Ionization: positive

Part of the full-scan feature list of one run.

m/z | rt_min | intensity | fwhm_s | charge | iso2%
636.647 | 15.11 | 2.8e1 | 12 | - | -
637.660 | 15.11 | 1.8e1 | 5 | - | -
113.965 | 15.11 | 1.7e1 | 7 | - | -
165.995 | 15.12 | 4.5e1 | 12 | - | -
508.496 | 15.12 | 3.8e1 | 9 | - | -
678.686 | 15.12 | 2.3e1 | 4 | - | -
313.908 | 15.12 | 1.5e1 | 3 | - | -
215.897 | 15.12 | 1.3e1 | 5 | - | -
178.991 | 15.12 | 1.2e1 | 6 | - | -
559.513 | 15.12 | 1.2e1 | 4 | - | -
223.994 | 15.13 | 4.7e1 | 10 | - | -
138.982 | 15.13 | 3.3e1 | 5 | - | -
650.667 | 15.13 | 2.7e1 | 5 | - | -
244.886 | 15.13 | 2.3e1 | 3 | - | -
111.280 | 15.13 | 1.5e1 | 8 | - | -
570.599 | 15.13 | 1.4e1 | 3 | - | -
284.914 | 15.14 | 5.0e1 | 12 | - | -
507.273 | 15.14 | 4.3e1 | 2 | - | -
592.588 | 15.14 | 4.1e1 | 12 | - | -
634.622 | 15.14 | 3.4e1 | 3 | - | -
117.964 | 15.14 | 3.3e1 | 20 | - | -
256.911 | 15.14 | 3.0e1 | 5 | - | -
624.644 | 15.14 | 2.9e1 | 9 | - | -
604.586 | 15.14 | 2.9e1 | 3 | - | -
241.895 | 15.14 | 2.2e1 | 10 | - | -
539.553 | 15.14 | 2.1e1 | 4 | - | -
504.458 | 15.14 | 1.4e1 | 6 | - | -
178.996 | 15.14 | 1.3e1 | 4 | - | -
438.392 | 15.14 | 9.1e0 | 4 | - | -
548.522 | 15.15 | 4.0e1 | 7 | - | -
620.626 | 15.15 | 3.9e1 | 5 | - | -
618.606 | 15.15 | 3.7e1 | 10 | - | -
590.570 | 15.15 | 3.0e1 | 6 | - | -
182.192 | 15.15 | 1.7e1 | 6 | - | -
102.133 | 15.15 | 1.0e1 | 4 | - | -
142.992 | 15.15 | 4.7e1 | 18 | - | -
223.990 | 15.15 | 4.0e1 | 4 | - | -
496.491 | 15.15 | 3.7e1 | 14 | - | -
654.603 | 15.15 | 1.8e1 | 8 | - | -
518.484 | 15.15 | 1.7e1 | 5 | - | -
647.632 | 15.15 | 1.5e1 | 5 | - | -
102.506 | 15.15 | 1.2e1 | 5 | - | -
698.646 | 15.15 | 1.1e1 | 5 | - | -
109.519 | 15.15 | 1.0e1 | 5 | - | -
144.984 | 15.16 | 5.4e1 | 6 | - | -
524.528 | 15.16 | 3.8e1 | 3 | - | -
532.485 | 15.16 | 2.0e1 | 10 | - | -
311.259 | 15.16 | 1.5e1 | 3 | - | -
716.208 | 15.16 | 1.3e1 | 5 | - | -
570.492 | 15.16 | 1.3e1 | 5 | - | -
552.556 | 15.17 | 4.3e1 | 4 | - | -
628.603 | 15.17 | 1.5e1 | 6 | - | -
207.022 | 15.17 | 1.3e1 | 6 | - | -
165.992 | 15.18 | 4.7e1 | 12 | - | -
606.612 | 15.18 | 4.6e1 | 6 | - | -
590.577 | 15.18 | 4.1e1 | 16 | - | -
447.260 | 15.18 | 3.6e1 | 5 | - | -
551.539 | 15.18 | 3.1e1 | 6 | - | -
616.564 | 15.18 | 2.5e1 | 4 | - | -
602.575 | 15.18 | 2.5e1 | 11 | - | -
167.993 | 15.18 | 2.2e1 | 3 | - | -
492.458 | 15.18 | 2.1e1 | 5 | - | -
619.610 | 15.18 | 2.0e1 | 7 | - | -
544.504 | 15.18 | 1.8e1 | 5 | - | -
484.394 | 15.18 | 1.3e1 | 5 | - | -
170.097 | 15.18 | 9.1e0 | 4 | - | -
161.977 | 15.18 | 7.1e0 | 6 | - | -
101.510 | 15.19 | 5.3e1 | 44 | - | -
522.507 | 15.19 | 4.6e1 | 4 | - | -
636.653 | 15.19 | 3.2e1 | 3 | - | -
546.511 | 15.19 | 3.1e1 | 14 | - | -
100.963 | 15.19 | 2.6e1 | 19 | - | -
506.472 | 15.19 | 2.5e1 | 7 | - | -
156.994 | 15.19 | 2.5e1 | 13 | - | -
544.493 | 15.19 | 2.1e1 | 8 | - | -
124.970 | 15.19 | 1.8e1 | 7 | - | -
525.530 | 15.19 | 1.7e1 | 5 | - | -
714.705 | 15.19 | 1.2e1 | 3 | - | -
671.645 | 15.19 | 8.1e0 | 4 | - | -
101.012 | 15.20 | 4.3e1 | 8 | - | -
672.652 | 15.20 | 2.6e1 | 14 | - | -
676.678 | 15.20 | 2.1e1 | 8 | - | -
549.533 | 15.20 | 2.0e1 | 4 | - | -
125.975 | 15.20 | 1.2e1 | 9 | - | -
245.883 | 15.20 | 5.6e1 | 18 | - | -
562.534 | 15.20 | 4.5e1 | 3 | - | -
622.635 | 15.20 | 3.3e1 | 5 | - | -
114.017 | 15.20 | 2.8e1 | 36 | - | -
595.592 | 15.20 | 2.1e1 | 7 | - | -
241.894 | 15.20 | 2.0e1 | 3 | - | -
543.203 | 15.20 | 1.5e1 | 8 | - | -
626.662 | 15.20 | 1.5e1 | 4 | - | -
521.493 | 15.20 | 1.3e1 | 6 | - | -
541.563 | 15.20 | 1.3e1 | 3 | - | -
510.519 | 15.21 | 3.7e1 | 6 | - | -
484.487 | 15.21 | 2.9e1 | 9 | - | -
623.635 | 15.21 | 2.8e1 | 7 | - | -
593.583 | 15.21 | 2.1e1 | 4 | - | -
467.284 | 15.21 | 2.0e1 | 6 | - | -
686.658 | 15.21 | 1.9e1 | 4 | - | -
700.674 | 15.21 | 1.4e1 | 5 | - | -
583.612 | 15.21 | 1.2e1 | 9 | - | -
609.623 | 15.22 | 2.1e1 | 5 | - | -
575.540 | 15.22 | 1.9e1 | 10 | - | -
520.499 | 15.23 | 4.2e1 | 4 | - | -
624.651 | 15.23 | 3.3e1 | 4 | - | -
664.674 | 15.23 | 3.0e1 | 6 | - | -
565.562 | 15.23 | 1.9e1 | 5 | - | -
513.542 | 15.23 | 1.6e1 | 7 | - | -
643.613 | 15.23 | 1.3e1 | 4 | - | -
639.165 | 15.23 | 1.3e1 | 5 | - | -
705.706 | 15.23 | 1.0e1 | 6 | - | -
554.564 | 15.24 | 3.5e1 | 7 | - | -
572.507 | 15.24 | 2.6e1 | 9 | - | -
537.536 | 15.24 | 2.2e1 | 4 | - | -
478.449 | 15.24 | 2.0e1 | 3 | - | -
548.526 | 15.25 | 4.2e1 | 8 | - | -
620.612 | 15.25 | 3.8e1 | 2 | - | -
101.011 | 15.25 | 3.6e1 | 23 | - | -
660.641 | 15.25 | 2.9e1 | 9 | - | -
553.553 | 15.25 | 2.9e1 | 9 | - | -
591.579 | 15.25 | 2.5e1 | 6 | - | -
690.688 | 15.25 | 2.4e1 | 13 | - | -
540.542 | 15.25 | 3.6e1 | 6 | - | -
101.968 | 15.25 | 1.8e1 | 10 | - | -
601.546 | 15.25 | 1.7e1 | 10 | - | -
570.609 | 15.25 | 1.5e1 | 6 | - | -
611.657 | 15.25 | 1.4e1 | 4 | - | -
476.427 | 15.25 | 1.3e1 | 5 | - | -
149.028 | 15.25 | 1.3e1 | 6 | - | -
684.666 | 15.25 | 1.3e1 | 3 | - | -
179.003 | 15.25 | 1.3e1 | 2 | - | -
671.635 | 15.25 | 1.1e1 | 7 | - | -
505.460 | 15.25 | 1.0e1 | 6 | - | -
679.716 | 15.26 | 1.6e1 | 5 | - | -
113.520 | 15.26 | 1.3e1 | 7 | - | -
302.911 | 15.26 | 1.3e1 | 4 | - | -
534.512 | 15.27 | 4.1e1 | 8 | - | -
492.473 | 15.27 | 2.1e1 | 5 | - | -
704.693 | 15.27 | 1.8e1 | 5 | - | -
185.992 | 15.27 | 1.1e1 | 6 | - | -
628.581 | 15.28 | 2.4e1 | 7 | - | -
592.592 | 15.29 | 4.2e1 | 3 | - | -
576.550 | 15.29 | 3.8e1 | 6 | - | -
650.656 | 15.29 | 3.5e1 | 9 | - | -
494.818 | 15.29 | 1.6e1 | 11 | - | -
136.022 | 15.29 | 1.6e1 | 5 | - | -
508.498 | 15.30 | 4.2e1 | 10 | - | -
588.553 | 15.30 | 3.2e1 | 8 | - | -
518.479 | 15.30 | 2.5e1 | 9 | - | -
579.571 | 15.30 | 2.4e1 | 4 | - | -
146.984 | 15.30 | 2.4e1 | 6 | - | -
539.539 | 15.30 | 2.3e1 | 3 | - | -
558.509 | 15.30 | 2.3e1 | 10 | - | -
555.554 | 15.30 | 1.8e1 | 5 | - | -
606.608 | 15.31 | 3.9e1 | 5 | - | -
621.624 | 15.31 | 2.2e1 | 4 | - | -
486.521 | 15.31 | 1.4e1 | 4 | - | -
631.605 | 15.31 | 2.5e1 | 7 | - | -
577.552 | 15.31 | 2.5e1 | 12 | - | -
182.195 | 15.31 | 2.0e1 | 5 | - | -
113.522 | 15.31 | 1.5e1 | 5 | - | -
147.955 | 15.31 | 1.2e1 | 2 | - | -
186.984 | 15.32 | 5.4e1 | 20 | - | -
578.571 | 15.32 | 5.2e1 | 19 | - | -
596.609 | 15.32 | 4.4e1 | 9 | - | -
603.561 | 15.32 | 2.5e1 | 5 | - | -
385.323 | 15.32 | 1.6e1 | 6 | - | -
187.992 | 15.32 | 9.1e0 | 3 | - | -
144.987 | 15.33 | 6.1e1 | 7 | - | -
524.521 | 15.33 | 5.2e1 | 15 | - | -
593.294 | 15.33 | 5.1e1 | 5 | - | -
590.566 | 15.33 | 4.4e1 | 6 | - | -
664.688 | 15.33 | 3.3e1 | 4 | - | -
600.552 | 15.33 | 3.1e1 | 4 | - | -
551.535 | 15.33 | 2.6e1 | 5 | - | -
581.594 | 15.33 | 2.2e1 | 6 | - | -
927.257 | 15.33 | 2.1e1 | 5 | - | -
542.587 | 15.33 | 1.5e1 | 4 | - | -
137.969 | 15.33 | 1.4e1 | 7 | - | -
613.561 | 15.33 | 1.2e1 | 5 | - | -
751.545 | 15.33 | 9.1e0 | 5 | - | -
602.580 | 15.34 | 3.8e1 | 4 | - | -
638.661 | 15.34 | 3.2e1 | 6 | - | -
662.668 | 15.34 | 3.1e1 | 10 | - | -
527.548 | 15.34 | 2.7e1 | 4 | - | -
575.545 | 15.34 | 2.4e1 | 5 | - | -
677.682 | 15.34 | 1.5e1 | 6 | - | -
543.216 | 15.34 | 1.2e1 | 4 | - | -
566.572 | 15.35 | 5.6e1 | 16 | - | -
223.993 | 15.35 | 4.6e1 | 15 | - | -
523.515 | 15.35 | 2.7e1 | 7 | - | -
607.611 | 15.35 | 2.7e1 | 17 | - | -
532.500 | 15.35 | 2.5e1 | 5 | - | -
611.644 | 15.35 | 1.7e1 | 3 | - | -
539.200 | 15.35 | 1.3e1 | 4 | - | -
507.474 | 15.35 | 1.1e1 | 6 | - | -
582.591 | 15.36 | 4.5e1 | 7 | - | -
610.630 | 15.36 | 3.0e1 | 3 | - | -
313.910 | 15.36 | 1.8e1 | 5 | - | -
705.725 | 15.36 | 1.3e1 | 4 | - | -
730.736 | 15.36 | 1.0e1 | 6 | - | -
636.654 | 15.36 | 4.0e1 | 4 | - | -
630.606 | 15.36 | 4.0e1 | 3 | - | -
560.521 | 15.36 | 3.9e1 | 7 | - | -
624.647 | 15.36 | 3.8e1 | 5 | - | -
644.611 | 15.36 | 3.1e1 | 5 | - | -
494.480 | 15.36 | 2.9e1 | 7 | - | -
650.648 | 15.36 | 2.9e1 | 4 | - | -
514.550 | 15.36 | 2.0e1 | 4 | - | -
500.520 | 15.36 | 1.5e1 | 3 | - | -
639.162 | 15.36 | 1.0e1 | 7 | - | -
522.519 | 15.37 | 5.2e1 | 6 | - | -
686.648 | 15.37 | 3.1e1 | 4 | - | -
676.677 | 15.37 | 3.0e1 | 4 | - | -
511.518 | 15.37 | 2.4e1 | 3 | - | -
659.646 | 15.37 | 1.6e1 | 5 | - | -
111.279 | 15.37 | 7.1e0 | 5 | - | -
594.604 | 15.38 | 5.5e1 | 16 | - | -
526.542 | 15.38 | 4.3e1 | 6 | - | -
608.609 | 15.38 | 4.3e1 | 5 | - | -
616.584 | 15.38 | 3.7e1 | 11 | - | -
542.568 | 15.38 | 2.1e1 | 9 | - | -
102.131 | 15.38 | 2.1e1 | 5 | - | -
244.887 | 15.38 | 1.9e1 | 7 | - | -
495.483 | 15.38 | 1.7e1 | 7 | - | -
653.682 | 15.38 | 1.5e1 | 3 | - | -
245.888 | 15.39 | 5.3e1 | 7 | - | -
453.788 | 15.39 | 3.9e1 | 10 | - | -
496.484 | 15.39 | 3.8e1 | 4 | - | -
537.518 | 15.39 | 2.7e1 | 6 | - | -
593.595 | 15.39 | 2.4e1 | 3 | - | -
124.970 | 15.39 | 1.7e1 | 5 | - | -
490.447 | 15.39 | 1.3e1 | 5 | - | -
641.582 | 15.39 | 9.1e0 | 4 | - | -
562.545 | 15.40 | 5.6e1 | 12 | - | -
604.592 | 15.40 | 4.7e1 | 10 | 1 | -
596.629 | 15.40 | 3.7e1 | 5 | - | -
568.573 | 15.40 | 3.1e1 | 5 | - | -
167.990 | 15.40 | 2.4e1 | 4 | - | -
688.685 | 15.40 | 2.4e1 | 10 | - | -
136.029 | 15.40 | 1.8e1 | 4 | - | -
507.276 | 15.41 | 5.9e1 | 17 | - | -
618.606 | 15.41 | 4.9e1 | 6 | - | -
532.493 | 15.41 | 3.6e1 | 8 | - | -
619.601 | 15.41 | 3.2e1 | 4 | - | -
658.636 | 15.41 | 3.1e1 | 7 | - | -
575.552 | 15.41 | 2.6e1 | 3 | - | -
597.624 | 15.41 | 2.6e1 | 5 | - | -
654.656 | 15.41 | 2.5e1 | 4 | - | -
628.599 | 15.41 | 2.4e1 | 5 | - | -
401.306 | 15.41 | 1.4e1 | 6 | - | -
510.507 | 15.42 | 4.9e1 | 6 | - | -
484.488 | 15.42 | 2.5e1 | 4 | - | -
670.636 | 15.42 | 2.5e1 | 5 | - | -
241.894 | 15.42 | 1.8e1 | 5 | - | -
445.327 | 15.42 | 1.7e1 | 5 | - | -
928.247 | 15.42 | 1.5e1 | 8 | - | -
732.735 | 15.42 | 1.4e1 | 5 | - | -
522.509 | 15.42 | 5.1e1 | 11 | - | -
588.557 | 15.42 | 3.8e1 | 4 | - | -
544.502 | 15.42 | 1.6e1 | 6 | - | -
674.667 | 15.43 | 3.1e1 | 6 | - | -
615.570 | 15.43 | 2.9e1 | 6 | - | -
467.292 | 15.43 | 2.1e1 | 5 | - | -
136.025 | 15.43 | 1.7e1 | 4 | - | -
142.993 | 15.44 | 4.0e1 | 11 | - | -
624.642 | 15.44 | 3.6e1 | 4 | - | -
546.506 | 15.44 | 3.2e1 | 9 | - | -
535.517 | 15.44 | 2.6e1 | 6 | - | -
617.591 | 15.44 | 2.5e1 | 6 | - | -
569.603 | 15.44 | 2.4e1 | 7 | - | -
540.548 | 15.45 | 4.5e1 | 5 | - | -
621.617 | 15.45 | 4.2e1 | 6 | - | -
591.569 | 15.45 | 3.4e1 | 7 | - | -
286.918 | 15.45 | 2.3e1 | 6 | - | -
182.195 | 15.45 | 2.3e1 | 4 | - | -
101.969 | 15.45 | 1.5e1 | 3 | - | -
682.621 | 15.45 | 1.4e1 | 4 | - | -
534.506 | 15.46 | 5.0e1 | 10 | - | -
634.633 | 15.46 | 4.5e1 | 6 | - | -
541.560 | 15.46 | 2.2e1 | 6 | - | -
527.539 | 15.46 | 1.6e1 | 7 | - | -
125.974 | 15.46 | 1.1e1 | 9 | - | -
576.561 | 15.47 | 5.0e1 | 5 | - | -
551.543 | 15.47 | 3.8e1 | 4 | - | -
649.655 | 15.47 | 2.4e1 | 2 | - | -
657.600 | 15.47 | 2.0e1 | 4 | - | -
521.499 | 15.47 | 1.8e1 | 4 | - | -
183.961 | 15.47 | 1.4e1 | 5 | - | -
149.020 | 15.47 | 1.0e1 | 5 | - | -
602.570 | 15.47 | 4.6e1 | 7 | - | -
618.596 | 15.47 | 4.1e1 | 17 | - | -
165.993 | 15.47 | 4.1e1 | 9 | - | -
507.471 | 15.47 | 1.6e1 | 5 | - | -
113.517 | 15.47 | 1.2e1 | 9 | - | -
632.611 | 15.48 | 4.4e1 | 5 | - | -
660.641 | 15.48 | 4.3e1 | 11 | - | -
622.616 | 15.48 | 4.0e1 | 5 | - | -
546.517 | 15.48 | 3.4e1 | 7 | - | -
579.570 | 15.48 | 3.3e1 | 7 | - | -
506.489 | 15.48 | 2.3e1 | 6 | - | -
100.959 | 15.48 | 2.2e1 | 8 | - | -
472.493 | 15.48 | 1.4e1 | 3 | - | -
117.963 | 15.49 | 1.8e1 | 6 | - | -
599.523 | 15.49 | 1.7e1 | 9 | - | -
742.721 | 15.49 | 1.1e1 | 5 | - | -
563.545 | 15.50 | 3.7e1 | 17 | - | -
607.605 | 15.50 | 3.3e1 | 10 | - | -
692.687 | 15.50 | 3.1e1 | 5 | - | -
676.688 | 15.50 | 2.6e1 | 3 | - | -
556.588 | 15.50 | 2.5e1 | 4 | - | -
694.737 | 15.50 | 1.6e1 | 4 | - | -
504.464 | 15.50 | 1.6e1 | 4 | - | -
467.284 | 15.50 | 1.4e1 | 7 | - | -
422.377 | 15.50 | 1.1e1 | 5 | - | -
622.635 | 15.51 | 5.8e1 | 15 | - | -
536.517 | 15.51 | 5.7e1 | 5 | - | -
647.632 | 15.51 | 2.6e1 | 6 | - | -
523.515 | 15.51 | 2.3e1 | 5 | - | -
541.219 | 15.51 | 2.0e1 | 3 | - | -
124.971 | 15.51 | 8.4e0 | 4 | - | -
620.607 | 15.52 | 4.8e1 | 5 | - | -
648.647 | 15.52 | 4.8e1 | 10 | - | -
546.503 | 15.52 | 3.6e1 | 5 | - | -
494.480 | 15.52 | 3.3e1 | 7 | - | -
589.568 | 15.52 | 2.7e1 | 5 | - | -
661.661 | 15.52 | 2.6e1 | 4 | - | -
518.477 | 15.52 | 2.3e1 | 3 | - | -
659.636 | 15.52 | 2.2e1 | 8 | - | -
285.921 | 15.52 | 1.1e1 | 4 | - | -
548.519 | 15.53 | 5.2e1 | 4 | 1 | -
650.661 | 15.53 | 4.9e1 | 9 | - | -
610.630 | 15.53 | 4.6e1 | 5 | - | -
637.650 | 15.53 | 3.7e1 | 9 | - | -
512.522 | 15.53 | 3.6e1 | 8 | - | -
532.490 | 15.53 | 3.2e1 | 7 | - | -
103.962 | 15.53 | 1.9e1 | 8 | - | -
556.577 | 15.53 | 2.5e1 | 4 | - | -
453.795 | 15.53 | 2.3e1 | 6 | - | -
561.513 | 15.53 | 2.3e1 | 3 | - | -
244.892 | 15.53 | 2.3e1 | 9 | - | -
684.638 | 15.53 | 1.8e1 | 5 | - | -
452.428 | 15.53 | 1.3e1 | 6 | - | -
508.493 | 15.54 | 4.6e1 | 19 | - | -
560.530 | 15.54 | 4.4e1 | 12 | - | -
676.676 | 15.54 | 4.2e1 | 6 | - | -
664.669 | 15.54 | 3.9e1 | 14 | - | -
569.588 | 15.54 | 2.6e1 | 8 | - | -
584.507 | 15.54 | 2.5e1 | 10 | - | -
100.964 | 15.54 | 2.3e1 | 10 | - | -
495.470 | 15.54 | 2.0e1 | 4 | - | -
677.665 | 15.54 | 2.0e1 | 3 | - | -
524.523 | 15.55 | 5.1e1 | 9 | - | -
586.545 | 15.55 | 3.0e1 | 6 | - | -
470.475 | 15.55 | 1.9e1 | 5 | - | -
675.657 | 15.55 | 1.8e1 | 6 | - | -
507.267 | 15.56 | 4.7e1 | 5 | - | -
567.571 | 15.56 | 3.9e1 | 12 | - | -
579.582 | 15.56 | 3.6e1 | 8 | - | -
616.583 | 15.56 | 3.2e1 | 3 | - | -
651.638 | 15.56 | 2.7e1 | 6 | - | -
647.625 | 15.56 | 2.3e1 | 5 | - | -
712.688 | 15.56 | 1.5e1 | 7 | - | -
522.511 | 15.57 | 5.1e1 | 8 | - | -
588.551 | 15.57 | 4.5e1 | 6 | - | -
565.570 | 15.57 | 3.7e1 | 5 | - | -
496.486 | 15.57 | 3.5e1 | 9 | - | -
603.580 | 15.57 | 2.9e1 | 11 | - | -
702.703 | 15.57 | 2.7e1 | 8 | - | -
508.278 | 15.57 | 1.5e1 | 4 | - | -
596.622 | 15.58 | 5.3e1 | 4 | - | -
145.956 | 15.58 | 3.8e1 | 6 | - | -
560.522 | 15.58 | 3.6e1 | 10 | - | -
623.628 | 15.58 | 3.3e1 | 3 | - | -
525.539 | 15.58 | 3.1e1 | 4 | - | -
609.625 | 15.58 | 3.1e1 | 6 | - | -
506.476 | 15.58 | 2.7e1 | 15 | - | -
639.669 | 15.58 | 1.9e1 | 5 | - | -
530.475 | 15.58 | 1.9e1 | 6 | - | -
136.024 | 15.58 | 1.5e1 | 9 | - | -
113.524 | 15.58 | 1.3e1 | 5 | - | -
101.962 | 15.58 | 8.8e0 | 6 | - | -
642.599 | 15.58 | 3.7e1 | 5 | 1 | -
619.609 | 15.58 | 3.2e1 | 9 | - | -
671.649 | 15.58 | 1.9e1 | 4 | - | -
341.270 | 15.58 | 1.5e1 | 5 | - | -
716.196 | 15.58 | 1.0e1 | 4 | - | -
510.507 | 15.59 | 5.3e1 | 18 | - | -
624.642 | 15.59 | 3.9e1 | 8 | - | -
644.613 | 15.59 | 3.5e1 | 7 | - | -
686.657 | 15.59 | 2.6e1 | 6 | - | -
587.536 | 15.59 | 1.9e1 | 6 | - | -
504.468 | 15.59 | 1.5e1 | 4 | - | -
545.498 | 15.59 | 1.5e1 | 4 | - | -
540.559 | 15.60 | 5.9e1 | 7 | - | -
548.529 | 15.60 | 4.8e1 | 3 | - | -
115.966 | 15.60 | 4.3e1 | 6 | - | -
553.558 | 15.60 | 3.7e1 | 15 | - | -
589.558 | 15.60 | 2.8e1 | 8 | - | -
